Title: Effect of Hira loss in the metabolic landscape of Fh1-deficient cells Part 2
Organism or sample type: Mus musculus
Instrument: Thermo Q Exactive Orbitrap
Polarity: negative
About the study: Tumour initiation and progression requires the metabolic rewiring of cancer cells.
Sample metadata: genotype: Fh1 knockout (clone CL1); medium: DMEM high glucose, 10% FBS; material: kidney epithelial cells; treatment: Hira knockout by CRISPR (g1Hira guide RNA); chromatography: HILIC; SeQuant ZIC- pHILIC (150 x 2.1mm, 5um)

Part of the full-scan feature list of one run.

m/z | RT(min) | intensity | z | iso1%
355.098 | 3.37 | 1.3e5 | - | -
74.025 | 3.37 | 1.2e5 | - | -
89.033 | 3.39 | 2.2e5 | - | -
84.951 | 3.39 | 1.3e5 | - | -
190.010 | 3.39 | 1.1e5 | - | -
82.954 | 3.41 | 5.0e5 | - | -
117.019 | 3.41 | 4.5e5 | - | -
116.035 | 3.41 | 2.7e5 | - | -
274.068 | 3.41 | 1.4e5 | - | -
194.046 | 3.41 | 9.3e4 | 1 | 22
98.025 | 3.47 | 6.5e5 | 1 | 10
196.029 | 3.47 | 1.3e5 | - | -
85.030 | 3.49 | 7.0e5 | - | -
89.020 | 3.49 | 5.0e5 | - | -
89.033 | 3.51 | 7.3e5 | - | -
102.064 | 3.51 | 5.3e5 | - | -
180.067 | 3.51 | 1.2e5 | - | -
215.047 | 3.51 | 1.1e5 | - | -
317.079 | 3.54 | 2.4e5 | - | -
128.040 | 3.54 | 1.2e5 | - | -
101.024 | 3.56 | 3.5e5 | - | -
377.143 | 3.56 | 2.5e5 | - | -
187.049 | 3.56 | 2.3e5 | - | -
199.073 | 3.56 | 1.7e5 | - | -
147.030 | 3.56 | 1.5e5 | - | -
137.036 | 3.56 | 1.1e5 | - | -
262.145 | 3.56 | 1.1e5 | - | -
189.046 | 3.56 | 1.1e5 | - | -
251.079 | 3.56 | 9.8e4 | - | -
302.001 | 3.58 | 2.1e5 | - | -
150.023 | 3.58 | 1.1e5 | - | -
115.021 | 3.58 | 1.1e5 | - | -
190.051 | 3.60 | 1.5e5 | - | -
224.093 | 3.60 | 1.1e5 | - | -
87.009 | 3.62 | 9.0e5 | - | -
235.073 | 3.62 | 5.6e5 | - | -
338.038 | 3.62 | 2.5e5 | - | -
292.141 | 3.62 | 1.8e5 | - | -
307.167 | 3.62 | 1.7e5 | - | -
129.032 | 3.62 | 1.5e5 | - | -
